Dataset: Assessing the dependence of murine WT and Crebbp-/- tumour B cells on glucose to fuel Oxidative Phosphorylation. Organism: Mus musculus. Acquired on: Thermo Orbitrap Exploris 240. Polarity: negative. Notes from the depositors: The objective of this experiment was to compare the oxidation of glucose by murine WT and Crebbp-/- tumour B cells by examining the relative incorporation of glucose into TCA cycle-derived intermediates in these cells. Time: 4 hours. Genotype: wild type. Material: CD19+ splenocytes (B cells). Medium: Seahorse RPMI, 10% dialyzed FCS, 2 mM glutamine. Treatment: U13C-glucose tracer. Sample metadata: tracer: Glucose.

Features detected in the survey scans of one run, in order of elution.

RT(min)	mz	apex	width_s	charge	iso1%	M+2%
2.55	492.346	3.6e4	5	-	-	-
2.55	277.108	3.1e4	7	-	-	-
2.56	311.169	5.9e5	18	1	24	-
2.56	171.103	5.1e5	16	-	-	-
2.56	763.561	4.4e5	10	1	41	-
2.56	140.025	4.3e5	215	-	-	-
2.56	154.087	2.6e5	7	-	-	-
2.56	171.012	2.6e5	5	-	-	-
2.56	214.135	2.5e5	19	1	17	-
2.56	325.156	1.8e5	13	1	21	-
2.56	165.021	1.5e5	27	-	-	-
2.56	219.114	1.4e5	11	-	-	-
2.56	79.957	1.2e5	21	-	-	-
2.56	275.093	7.2e4	21	-	-	-
2.56	330.171	7.1e4	21	-	-	-
2.56	398.182	5.8e4	6	-	-	-
2.56	421.227	4.0e4	14	-	-	-
2.56	791.543	3.8e4	8	-	-	-
2.56	253.145	3.5e4	12	-	-	-
2.58	154.041	5.3e5	200	-	-	-
2.58	386.182	4.3e5	9	-	-	-
2.58	873.671	3.2e5	10	1	50	-
2.58	339.200	3.0e5	20	1	24	-
2.58	265.148	1.7e5	20	-	-	-
2.58	116.929	1.6e5	21	-	-	-
2.58	248.080	1.3e5	6	-	-	-
2.58	448.212	9.4e4	4	-	-	-
2.58	153.992	8.9e4	17	-	-	-
2.58	167.054	8.1e4	41	-	-	-
2.58	418.187	7.3e4	11	-	-	-
2.58	262.145	6.6e4	26	-	-	-
2.58	267.109	6.4e4	8	-	-	-
2.58	141.021	4.9e4	52	-	-	-
2.60	115.030	3.9e5	23	1	11	-
2.60	689.418	3.2e5	6	1	39	-
2.60	223.061	3.0e5	5	-	-	-
2.60	464.315	2.5e5	6	-	-	-
2.60	460.328	2.2e5	5	-	-	-
2.60	252.135	2.1e5	6	-	-	-
2.60	225.077	1.6e5	9	-	-	-
2.60	182.989	1.4e5	16	-	-	-
2.60	211.098	1.3e5	8	-	-	-
2.60	239.092	1.3e5	18	-	-	-
2.60	307.166	1.1e5	18	-	-	-
2.60	351.145	1.0e5	7	-	-	-
2.60	668.339	1.0e5	3	-	-	-
2.60	166.016	9.9e4	44	-	-	-
2.60	261.113	6.9e4	20	-	-	-
2.61	452.278	5.6e5	4	-	-	-
2.61	242.176	5.5e5	5	-	-	-
2.61	199.098	4.2e5	4	-	-	-
2.61	213.077	3.6e5	4	-	-	-
2.61	241.072	3.6e5	6	-	-	-
2.61	227.093	3.4e5	6	-	-	-
2.61	436.283	3.4e5	4	-	-	-
2.61	661.387	3.3e5	5	-	-	-
2.61	260.129	3.0e5	4	-	-	-
2.61	187.134	2.1e5	5	-	-	-
2.61	254.103	2.1e5	5	-	-	-
2.61	241.145	2.1e5	6	-	-	-
2.61	223.109	1.9e5	5	-	-	-
2.61	397.198	1.7e5	6	-	-	-
2.61	184.062	1.7e5	13	-	-	-
2.61	215.092	1.6e5	5	-	-	-
2.61	83.025	1.6e5	6	-	-	-
2.61	127.076	1.6e5	11	-	-	-
2.61	568.362	1.5e5	4	-	-	-
2.61	152.072	1.4e5	9	-	-	-
2.61	297.134	1.4e5	5	-	-	-
2.61	169.087	1.3e5	5	-	-	-
2.61	326.125	1.3e5	5	-	-	-
2.61	165.058	1.3e5	27	-	-	-
2.61	205.051	1.2e5	6	-	-	-
2.61	194.119	1.2e5	13	-	-	-
2.61	193.051	1.1e5	7	-	-	-
2.61	173.082	1.1e5	6	-	-	-
2.61	215.129	1.0e5	15	-	-	-
2.61	500.278	1.0e5	4	-	-	-
2.61	179.035	9.5e4	7	-	-	-
2.61	168.067	8.3e4	12	-	-	-
2.61	155.108	8.0e4	25	-	-	-
2.61	270.098	7.9e4	11	-	-	-
2.61	281.151	7.5e4	23	-	-	-
2.61	229.145	7.3e4	12	-	-	-
2.61	243.160	7.1e4	19	-	-	-
2.61	312.145	7.0e4	6	-	-	-
2.61	154.051	6.4e4	6	-	-	-
2.61	164.035	6.4e4	4	-	-	-
2.61	293.151	5.8e4	12	-	-	-
2.61	358.130	5.0e4	15	-	-	-
2.61	196.061	4.8e4	8	-	-	-
2.61	347.150	4.4e4	11	-	-	-
2.63	448.364	6.3e5	4	-	-	-
2.63	143.035	6.1e5	4	-	-	-
2.63	209.045	5.3e5	4	-	-	-
2.63	143.071	5.3e5	4	-	-	-
2.63	129.056	4.4e5	4	-	-	-
2.63	199.061	3.9e5	4	-	-	-
2.63	599.320	3.7e5	4	-	-	-
2.63	99.045	3.7e5	4	-	-	-
2.63	224.093	3.6e5	4	-	-	-
2.63	181.062	3.4e5	3	-	-	-
2.63	201.077	3.0e5	4	-	-	-
2.63	283.008	3.0e5	3	-	-	-
2.63	243.087	2.9e5	4	-	-	-
2.63	170.082	2.9e5	4	-	-	-
2.63	173.118	2.6e5	4	-	-	-
2.63	181.070	2.5e5	3	-	-	-
2.63	524.299	2.4e5	3	-	-	-
2.63	165.021	2.3e5	4	-	-	-
2.63	113.061	2.3e5	4	-	-	-
2.63	159.066	2.2e5	4	-	-	-
2.63	156.067	2.1e5	5	-	-	-
2.63	173.046	2.1e5	5	-	-	-
2.63	187.061	2.1e5	5	-	-	-
2.63	197.082	2.1e5	5	-	-	-
2.63	155.035	1.9e5	3	-	-	-
2.63	169.051	1.8e5	4	-	-	-
2.63	226.928	1.8e5	6	-	-	-
2.63	177.056	1.7e5	5	-	-	-
2.63	258.114	1.5e5	5	-	-	-
2.63	117.056	1.5e5	3	-	-	-
2.63	140.072	1.5e5	5	-	-	-
2.63	111.045	1.3e5	4	-	-	-
2.63	215.056	1.3e5	6	-	-	-
2.63	240.088	1.2e5	5	-	-	-
2.63	317.124	1.2e5	6	-	-	-
2.63	187.097	1.2e5	6	-	-	-
2.63	136.991	1.2e5	9	-	-	-
2.63	231.087	1.1e5	4	-	-	-
2.63	344.150	1.1e5	6	-	-	-
2.63	175.124	1.1e5	20	-	-	-
2.63	151.040	1.1e5	6	-	-	-
2.63	94.030	1.1e5	5	-	-	-
2.63	149.061	1.1e5	4	-	-	-
2.63	168.030	1.1e5	6	-	-	-
2.63	310.130	1.1e5	4	-	-	-
2.63	311.162	1.0e5	7	-	-	-
2.63	165.056	1.0e5	6	-	-	-
2.63	211.061	1.0e5	6	-	-	-
2.63	239.202	9.9e4	23	-	-	-
2.63	141.056	9.8e4	5	-	-	-
2.63	178.054	9.7e4	7	-	-	-
2.63	201.113	9.2e4	5	-	-	-
2.63	227.129	9.0e4	25	-	-	-
2.63	565.293	8.9e4	4	-	-	-
2.63	242.104	8.7e4	3	-	-	-
2.63	72.993	8.7e4	6	-	-	-
2.63	134.047	8.4e4	6	-	-	-
2.63	167.071	7.5e4	3	-	-	-
2.63	137.036	7.5e4	6	-	-	-
2.63	181.087	6.4e4	8	-	-	-
2.64	205.064	3.6e5	6	1	8	-
2.64	600.242	1.8e5	3	-	-	-
2.64	77.014	1.1e5	7	-	-	-
2.64	131.035	7.8e4	20	-	-	-
2.64	155.044	7.3e4	67	-	-	-
2.64	72.009	7.1e4	288	-	-	-
2.64	283.032	6.5e4	20	-	-	-
2.64	127.051	5.0e4	6	-	-	-
2.64	175.061	4.5e4	6	-	-	-
2.64	235.170	3.8e4	120	-	-	-
2.66	245.057	9.9e4	5	-	-	-
2.67	121.030	4.6e5	7	-	-	-
2.67	372.126	2.6e5	6	1	16	-
2.67	605.258	1.4e5	6	-	-	-
2.67	420.170	3.8e4	210	-	-	-
2.69	627.240	5.1e4	6	-	-	-
2.69	394.108	3.7e4	7	-	-	-
2.69	168.999	3.7e4	6	-	-	-
2.70	357.047	2.5e5	11	-	-	-
2.70	165.021	1.0e5	9	-	-	-
2.70	180.005	5.1e4	10	-	-	-
2.70	501.665	5.0e4	13	-	-	-
2.70	282.995	3.8e4	226	-	-	-
2.72	454.317	9.0e4	12	-	-	-
2.72	133.051	3.9e4	42	-	-	-
2.72	278.107	3.0e4	9	-	-	-
2.75	97.030	3.9e4	23	-	-	-
2.76	633.260	3.6e4	63	-	-	-
2.80	178.051	5.4e5	5	-	-	-
2.81	166.050	5.3e4	10	-	-	-
2.81	91.030	3.3e4	28	-	-	-
2.81	166.061	3.2e4	8	-	-	-
2.83	188.939	3.0e4	57	-	-	-
2.84	90.019	9.6e4	17	-	-	-
2.86	169.098	6.0e5	14	-	-	-
2.86	170.997	6.0e5	18	-	-	-
2.86	73.030	5.1e5	12	-	-	-
2.86	207.066	5.0e4	20	-	-	-
2.90	106.041	1.7e5	6	-	-	-
2.90	421.168	1.5e5	209	-	-	-
2.90	118.051	4.7e4	23	-	-	-
2.90	389.139	4.1e4	8	-	-	-
2.90	299.259	3.0e4	138	-	-	-
2.92	426.286	2.1e5	20	1	29	-
2.92	159.030	3.2e4	25	-	-	-
2.94	73.030	5.3e5	50	1	4	-
2.94	134.061	8.2e4	10	-	-	-
2.94	312.011	8.0e4	52	-	-	-
2.95	218.103	5.9e5	12	1	10	-
2.95	261.113	3.4e4	61	-	-	-
2.95	107.050	3.2e4	217	-	-	-
2.97	110.976	7.5e4	9	-	-	-
2.97	169.053	3.0e4	132	-	-	-
2.98	159.066	3.2e5	7	-	-	-
2.98	283.192	3.7e4	58	-	-	-
2.98	357.094	3.0e4	26	-	-	-
3.00	654.238	3.5e4	53	-	-	-
3.01	311.223	3.2e4	66	-	-	-
3.01	124.040	3.0e4	148	-	-	-
3.03	355.098	2.5e5	63	-	-	-
3.03	79.957	8.3e4	9	-	-	-
3.03	443.150	3.0e4	58	-	-	-
3.06	108.009	3.4e4	201	-	-	-
3.08	189.004	3.3e4	14	-	-	-
3.09	356.101	3.1e4	109	-	-	-
3.13	165.021	1.1e5	69	-	-	-
3.13	356.029	7.7e4	8	-	-	-
3.13	588.194	4.4e4	10	-	-	-
3.13	167.015	3.9e4	10	-	-	-
3.14	377.106	2.5e5	11	1	11	10
3.14	188.000	1.4e5	11	-	-	-
3.14	355.061	7.2e4	11	-	-	-
3.14	227.992	3.4e4	9	-	-	-
3.14	377.043	3.1e4	12	-	-	-
3.16	339.983	1.3e5	13	-	-	-
3.16	79.957	1.3e5	26	-	-	-
3.16	134.047	9.2e4	14	-	-	-
3.16	167.017	6.6e4	10	-	-	-
3.16	417.960	6.0e4	10	-	-	-
3.16	106.981	4.6e4	9	-	-	-
3.16	332.065	4.2e4	143	-	-	-
3.20	149.108	6.1e5	24	-	-	-
3.25	170.997	6.3e5	24	-	-	-
3.25	220.936	7.1e4	190	-	-	-
3.25	342.998	3.0e4	129	-	-	-
3.25	103.040	3.0e4	113	-	-	-
3.27	166.058	6.3e4	6	-	-	-
3.30	165.058	1.0e5	31	-	-	-
3.30	642.092	5.0e4	248	1	57	-
3.30	196.028	4.1e4	10	-	-	-
3.31	169.098	5.9e5	4	-	-	-
3.31	106.041	2.7e5	4	-	-	-
3.31	181.051	1.5e5	12	-	-	-
3.31	83.025	7.7e4	6	-	-	-
3.34	172.000	3.3e4	58	-	-	-
3.39	166.066	3.2e4	209	-	-	-
3.44	154.947	8.7e4	53	-	-	-
3.45	92.035	2.9e5	25	-	-	-
3.47	89.024	3.6e5	24	-	-	-
3.47	174.955	3.9e4	41	-	-	-
3.49	411.090	5.9e4	26	-	-	-
3.50	172.958	5.0e5	32	-	-	-
3.50	232.925	1.0e5	28	-	-	-
3.50	173.957	5.3e4	29	-	-	-
3.50	199.038	4.7e4	13	-	-	-
3.50	432.024	3.6e4	62	-	-	-
3.52	106.041	1.3e5	7	-	-	-
3.52	166.051	1.2e5	6	-	-	-
3.52	293.997	3.2e4	16	-	-	-
3.53	166.050	5.3e4	34	-	-	-
3.53	527.133	4.4e4	62	-	-	-
3.55	343.063	1.6e5	23	-	-	-
3.55	156.963	3.9e4	8	-	-	-
3.56	240.088	3.1e4	12	-	-	-
3.63	165.058	9.8e4	11	-	-	-
3.63	164.072	8.7e4	12	-	-	-
3.64	153.992	2.9e4	142	-	-	-
3.67	254.076	4.4e4	16	-	-	-
3.67	243.062	3.5e4	9	-	-	-
3.70	444.199	2.0e5	18	1	21	-
3.70	306.058	9.4e4	8	-	-	-
3.70	311.075	4.2e4	9	-	-	-
3.70	462.120	3.9e4	12	-	-	-
3.72	357.938	4.7e4	10	-	-	-
3.72	101.981	3.1e4	11	-	-	-
3.73	146.966	3.3e5	8	-	-	-
3.73	251.032	2.4e5	11	-	-	-
3.73	339.927	1.3e5	8	-	-	-
3.73	484.164	9.5e4	11	1	23	-
3.73	210.012	6.0e4	226	-	-	-
3.73	695.252	4.5e4	8	-	-	-
3.73	291.025	4.4e4	11	-	-	-
3.73	300.120	3.8e4	14	-	-	-
3.73	473.038	3.7e4	8	-	-	-
3.73	209.949	3.7e4	6	-	-	-
3.73	343.899	3.4e4	11	-	-	-
3.73	449.177	3.4e4	11	-	-	-
3.75	235.954	3.2e5	15	-	-	-
3.75	313.931	1.5e5	17	-	-	-
3.75	165.058	9.8e4	11	-	-	-
3.75	236.005	7.6e4	19	-	-	-
3.75	455.027	3.7e4	7	-	-	-
3.77	91.040	2.0e5	15	-	-	-
3.77	236.953	3.2e4	18	-	-	-
3.77	161.009	3.0e4	11	-	-	-
3.80	322.069	4.9e4	11	-	-	-
3.80	94.981	4.4e4	7	-	-	-
3.88	189.077	3.0e4	36	-	-	-
3.88	92.022	3.0e4	113	-	-	-
3.89	106.041	2.8e5	4	-	-	-
3.89	165.058	1.1e5	4	-	-	-
3.89	109.041	1.1e5	6	-	-	-
3.89	91.030	5.0e4	12	-	-	-
3.89	92.025	3.8e4	13	-	-	-
3.89	105.046	3.1e4	69	-	-	-
3.89	136.052	3.0e4	55	-	-	-
3.91	79.957	7.7e4	13	-	-	-
3.91	179.056	3.1e4	200	-	-	-
3.92	152.002	1.1e5	13	-	-	-
3.92	659.267	5.4e4	18	-	-	-
3.94	237.087	5.5e4	7	-	-	-
3.94	137.987	3.2e4	138	-	-	-
3.95	426.135	7.4e4	17	-	-	-
3.99	165.058	1.0e5	6	-	-	-
3.99	240.927	3.0e4	95	-	-	-
4.00	448.179	3.8e5	17	1	18	9
4.00	475.190	3.1e4	9	-	-	-
4.02	437.053	3.3e4	16	-	-	-
4.02	299.066	3.2e4	16	-	-	-
4.03	128.035	5.8e5	12	-	-	-
4.03	259.073	1.6e5	17	1	13	-
4.05	489.034	8.6e4	14	-	-	-
4.06	165.058	9.4e4	9	-	-	-
4.08	415.183	4.0e4	19	-	-	-
4.13	392.031	9.0e4	199	-	-	-
4.14	317.079	3.5e4	21	-	-	-
4.16	73.030	4.9e5	33	-	-	-
4.16	140.986	4.2e4	14	-	-	-
4.16	193.051	3.3e4	153	-	-	-
4.16	391.035	3.1e4	44	-	-	-
4.20	302.001	3.0e5	18	-	-	-
4.20	339.123	8.9e4	17	-	-	-
4.20	379.978	3.2e4	16	-	-	-
4.22	294.993	1.7e5	59	-	-	-
4.25	172.958	6.4e5	28	-	-	-
4.25	191.020	4.2e5	153	-	-	-
4.25	372.971	1.8e5	66	-	-	-
4.25	293.997	4.7e4	47	-	-	-
4.27	130.087	1.3e5	18	-	-	-
4.27	371.974	6.5e4	50	-	-	-
4.27	469.012	5.2e4	173	-	-	-
4.27	471.008	4.5e4	141	-	-	-
4.28	328.983	3.2e4	223	-	-	-
4.30	410.042	1.3e5	201	-	-	-
4.31	473.283	2.9e4	54	-	-	-
4.33	165.058	1.0e5	7	-	-	-
4.41	106.041	1.2e5	5	-	-	-
4.41	603.119	6.0e4	205	-	-	-
4.42	136.052	3.1e4	28	-	-	-
4.45	287.008	2.9e4	181	-	-	-
4.47	165.058	1.1e5	5	-	-	-
4.48	248.057	4.3e4	16	-	-	-
4.48	224.028	3.8e4	222	-	-	-
4.48	158.119	3.5e4	16	-	-	-
4.50	79.957	8.6e4	44	-	-	-
4.50	348.091	4.2e4	14	-	-	-
4.53	270.102	2.1e5	16	-	-	-
4.53	624.284	5.4e4	16	-	-	-
4.55	144.975	3.3e4	23	-	-	-
4.56	146.046	3.8e4	27	-	-	-
4.58	202.108	3.4e4	17	-	-	-
4.59	124.991	1.4e5	13	-	-	-
4.64	176.010	1.3e5	127	-	-	-
4.64	165.058	1.1e5	13	-	-	-
4.64	253.086	3.6e4	138	-	-	-
4.64	192.023	3.2e4	56	-	-	-
4.67	149.108	6.1e5	125	-	-	-
4.69	177.092	3.4e4	112	-	-	-
4.69	339.254	3.3e4	158	-	-	-
4.70	189.040	1.8e5	18	-	-	-
4.70	96.985	3.4e4	177	-	-	-
4.70	272.944	3.1e4	34	-	-	-
4.70	82.042	3.0e4	28	-	-	-
4.72	361.125	3.2e4	43	-	-	-
4.73	165.058	9.7e4	7	-	-	-
4.77	211.098	2.9e4	83	-	-	-
4.78	106.041	2.0e5	5	-	-	-
4.78	267.074	1.2e5	13	-	-	-
4.78	429.151	3.5e4	36	-	-	-
4.78	110.976	3.3e4	35	-	-	-
4.80	681.097	5.8e4	83	-	-	-
4.80	165.021	5.6e4	9	-	-	-
4.80	380.905	4.1e4	108	-	-	-
4.81	254.015	1.5e5	82	-	-	-
4.83	298.914	1.1e5	188	-	-	-
4.86	165.058	9.3e4	5	-	-	-
4.92	148.044	4.1e4	12	-	-	-
4.94	322.009	4.1e4	13	-	-	-
4.95	504.191	3.1e4	125	-	-	-
4.95	199.954	3.0e4	34	-	-	-
4.97	165.058	9.4e4	6	-	-	-
4.97	280.903	4.1e4	97	-	-	-
4.98	414.876	4.8e4	86	-	-	-
5.00	79.957	8.6e4	23	-	-	-
5.00	165.021	4.1e4	16	-	-	-
5.02	297.917	3.5e4	176	-	-	-
5.05	166.059	5.8e4	96	-	-	-
5.05	91.030	4.1e4	66	-	-	-
